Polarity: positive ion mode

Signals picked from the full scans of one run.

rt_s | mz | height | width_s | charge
927 | 538.543 | 3.7e1 | 16 | -
927 | 154.965 | 6.1e0 | 5 | -
928 | 570.616 | 1.3e1 | 9 | -
928 | 580.580 | 3.2e1 | 7 | -
928 | 594.601 | 2.8e1 | 4 | -
928 | 610.633 | 2.1e1 | 4 | -
928 | 506.471 | 2.0e1 | 6 | -
928 | 532.491 | 2.0e1 | 3 | -
928 | 535.503 | 1.3e1 | 7 | -
928 | 609.595 | 1.3e1 | 3 | -
928 | 587.539 | 9.1e0 | 4 | -
928 | 533.480 | 7.4e0 | 6 | -
929 | 245.887 | 4.0e1 | 5 | -
929 | 578.575 | 3.7e1 | 11 | -
929 | 632.627 | 2.1e1 | 7 | -
929 | 567.568 | 2.0e1 | 4 | -
929 | 498.520 | 1.6e1 | 5 | -
929 | 564.562 | 3.8e1 | 9 | -
929 | 538.535 | 3.7e1 | 4 | -
929 | 604.594 | 3.4e1 | 2 | -
929 | 101.509 | 3.1e1 | 13 | -
930 | 522.511 | 2.8e1 | 8 | -
930 | 574.549 | 2.3e1 | 5 | -
930 | 471.255 | 1.0e1 | 5 | -
930 | 531.481 | 9.0e0 | 3 | -
930 | 543.202 | 8.1e0 | 5 | -
930 | 102.074 | 8.1e0 | 5 | -
930 | 568.581 | 2.8e1 | 7 | -
930 | 286.915 | 1.6e1 | 3 | -
930 | 256.921 | 1.5e1 | 3 | -
931 | 145.957 | 3.1e1 | 4 | -
931 | 550.531 | 3.3e1 | 5 | -
931 | 536.525 | 3.2e1 | 5 | -
931 | 602.570 | 2.0e1 | 3 | -
932 | 562.547 | 3.5e1 | 6 | -
932 | 622.636 | 3.5e1 | 6 | -
932 | 534.505 | 2.1e1 | 4 | -
932 | 508.284 | 1.2e1 | 4 | -
932 | 127.974 | 6.1e0 | 3 | -
932 | 588.550 | 2.6e1 | 5 | -
932 | 590.575 | 2.5e1 | 3 | -
932 | 586.531 | 2.3e1 | 10 | -
932 | 715.201 | 1.8e1 | 8 | -
932 | 156.990 | 1.3e1 | 3 | -
932 | 635.612 | 1.3e1 | 5 | -
932 | 246.892 | 9.2e0 | 6 | -
932 | 178.992 | 8.7e0 | 5 | -
932 | 716.184 | 8.1e0 | 4 | -
933 | 592.593 | 3.2e1 | 8 | -
933 | 554.565 | 3.0e1 | 9 | -
933 | 608.618 | 2.9e1 | 5 | -
933 | 650.665 | 2.4e1 | 7 | -
933 | 526.545 | 2.4e1 | 8 | -
933 | 549.522 | 1.7e1 | 5 | -
933 | 117.962 | 1.6e1 | 10 | -
933 | 587.547 | 1.1e1 | 5 | -
933 | 125.968 | 7.1e0 | 7 | -
933 | 529.260 | 6.1e0 | 4 | -
933 | 620.623 | 3.0e1 | 5 | -
933 | 636.657 | 2.6e1 | 7 | -
933 | 146.983 | 2.5e1 | 11 | -
933 | 494.470 | 1.8e1 | 4 | -
933 | 110.942 | 1.1e1 | 4 | -
934 | 145.962 | 3.2e1 | 5 | -
934 | 690.713 | 1.4e1 | 6 | -
934 | 110.017 | 1.3e1 | 4 | -
934 | 624.646 | 2.5e1 | 7 | -
934 | 635.632 | 1.8e1 | 5 | -
934 | 157.092 | 1.6e1 | 5 | -
934 | 561.532 | 1.4e1 | 9 | -
934 | 111.972 | 8.1e0 | 4 | -
934 | 682.641 | 7.7e0 | 3 | -
935 | 245.887 | 3.4e1 | 7 | -
935 | 506.486 | 1.9e1 | 3 | -
935 | 558.500 | 1.9e1 | 3 | -
935 | 430.442 | 1.0e1 | 5 | -
935 | 566.573 | 3.3e1 | 5 | -
935 | 592.579 | 3.2e1 | 2 | -
935 | 142.992 | 2.4e1 | 9 | -
935 | 105.961 | 1.0e1 | 7 | -
935 | 172.986 | 1.0e1 | 7 | -
936 | 574.545 | 2.7e1 | 5 | -
936 | 512.538 | 2.1e1 | 3 | -
936 | 484.494 | 1.4e1 | 5 | -
936 | 480.459 | 1.1e1 | 4 | -
936 | 490.428 | 5.1e0 | 5 | -
936 | 540.551 | 3.3e1 | 7 | -
936 | 632.618 | 3.0e1 | 3 | -
936 | 618.609 | 3.0e1 | 3 | -
936 | 617.600 | 1.3e1 | 5 | -
937 | 636.650 | 2.9e1 | 3 | -
937 | 510.510 | 2.8e1 | 5 | -
937 | 567.569 | 1.9e1 | 3 | -
937 | 547.506 | 1.3e1 | 5 | -
937 | 149.025 | 1.1e1 | 5 | -
937 | 564.562 | 3.8e1 | 4 | -
937 | 102.129 | 2.1e1 | 15 | -
937 | 100.959 | 1.6e1 | 6 | -
938 | 568.590 | 2.8e1 | 7 | -
938 | 572.536 | 1.7e1 | 4 | -
938 | 587.529 | 1.1e1 | 4 | -
938 | 113.516 | 9.1e0 | 4 | -
938 | 102.511 | 6.1e0 | 5 | -
939 | 658.624 | 2.1e1 | 7 | -
939 | 507.474 | 1.0e1 | 6 | -
939 | 478.442 | 8.1e0 | 6 | -
939 | 608.613 | 3.4e1 | 5 | -
939 | 186.981 | 3.4e1 | 3 | -
939 | 524.523 | 3.1e1 | 3 | -
939 | 407.335 | 2.7e1 | 5 | -
939 | 522.512 | 2.6e1 | 5 | -
939 | 466.416 | 1.4e1 | 2 | -
939 | 124.966 | 9.1e0 | 5 | -
939 | 663.462 | 7.0e0 | 5 | -
940 | 649.653 | 2.1e1 | 4 | -
940 | 654.623 | 1.7e1 | 3 | -
940 | 429.416 | 1.1e1 | 7 | -
940 | 156.990 | 9.8e0 | 3 | -
940 | 576.553 | 4.2e1 | 10 | -
940 | 662.676 | 2.7e1 | 4 | -
940 | 534.511 | 2.2e1 | 7 | -
940 | 677.703 | 1.1e1 | 4 | -
940 | 114.022 | 1.1e1 | 3 | -
941 | 284.914 | 3.1e1 | 8 | -
941 | 602.569 | 2.7e1 | 9 | -
941 | 715.207 | 2.0e1 | 6 | -
941 | 591.576 | 1.9e1 | 12 | -
941 | 100.014 | 3.6e1 | 16 | -
941 | 928.263 | 1.6e1 | 7 | -
941 | 656.614 | 1.6e1 | 6 | -
941 | 573.534 | 9.1e0 | 5 | -
942 | 618.599 | 3.0e1 | 4 | -
942 | 101.508 | 2.0e1 | 10 | -
942 | 102.088 | 8.7e0 | 9 | -
942 | 538.541 | 4.1e1 | 7 | 1
942 | 616.591 | 3.0e1 | 10 | -
942 | 698.642 | 8.1e0 | 4 | -
943 | 758.505 | 3.5e1 | 4 | -
943 | 644.605 | 2.2e1 | 3 | -
943 | 509.496 | 1.3e1 | 3 | -
943 | 679.717 | 8.1e0 | 4 | -
943 | 102.508 | 6.1e0 | 5 | -
943 | 763.442 | 4.6e1 | 5 | -
943 | 574.534 | 3.3e1 | 3 | -
943 | 636.641 | 3.1e1 | 5 | -
943 | 842.532 | 2.4e1 | 5 | -
943 | 532.484 | 2.1e1 | 6 | -
944 | 550.544 | 4.7e1 | 17 | -
944 | 223.995 | 4.2e1 | 14 | -
944 | 590.580 | 3.5e1 | 4 | -
944 | 648.652 | 3.4e1 | 10 | -
944 | 634.627 | 3.1e1 | 11 | -
944 | 142.995 | 1.8e1 | 6 | -
944 | 136.021 | 1.1e1 | 7 | -
944 | 178.991 | 8.1e0 | 5 | -
945 | 578.565 | 4.8e1 | 3 | -
945 | 101.012 | 2.3e1 | 7 | -
945 | 606.605 | 3.6e1 | 10 | -
945 | 531.470 | 1.7e1 | 7 | -
945 | 147.945 | 9.7e0 | 3 | -
945 | 545.495 | 7.1e0 | 8 | -
946 | 354.202 | 4.1e1 | 4 | -
946 | 604.594 | 3.7e1 | 6 | -
946 | 186.981 | 2.9e1 | 16 | -
946 | 635.641 | 2.3e1 | 4 | -
946 | 570.608 | 2.0e1 | 4 | -
946 | 642.591 | 1.6e1 | 9 | -
946 | 244.888 | 1.5e1 | 5 | -
946 | 492.446 | 1.1e1 | 4 | -
946 | 516.462 | 9.1e0 | 6 | -
946 | 246.892 | 9.1e0 | 5 | -
946 | 182.965 | 4.7e1 | 15 | -
946 | 576.556 | 3.4e1 | 3 | -
946 | 356.199 | 3.0e1 | 4 | -
946 | 413.278 | 2.0e1 | 9 | -
946 | 656.630 | 1.7e1 | 7 | -
946 | 482.479 | 1.5e1 | 8 | -
947 | 522.519 | 2.9e1 | 3 | -
947 | 646.623 | 2.4e1 | 6 | -
947 | 710.664 | 1.0e1 | 6 | -
947 | 672.630 | 2.2e1 | 5 | -
947 | 572.510 | 1.4e1 | 4 | -
947 | 694.726 | 1.4e1 | 2 | -
947 | 102.093 | 1.2e1 | 5 | -
947 | 742.726 | 7.8e0 | 7 | -
948 | 552.559 | 4.5e1 | 9 | -
948 | 580.584 | 4.5e1 | 17 | -
948 | 650.664 | 2.8e1 | 9 | -
948 | 284.913 | 2.7e1 | 4 | -
948 | 660.649 | 2.4e1 | 9 | -
948 | 605.593 | 2.0e1 | 4 | -
948 | 688.686 | 1.6e1 | 7 | -
948 | 611.626 | 1.6e1 | 5 | -
948 | 157.088 | 1.4e1 | 5 | -
948 | 384.342 | 2.1e1 | 3 | -
948 | 117.962 | 1.0e1 | 5 | -
948 | 517.445 | 7.7e0 | 4 | -
948 | 101.962 | 6.1e0 | 4 | -
949 | 554.564 | 3.4e1 | 3 | -
949 | 588.554 | 2.8e1 | 7 | -
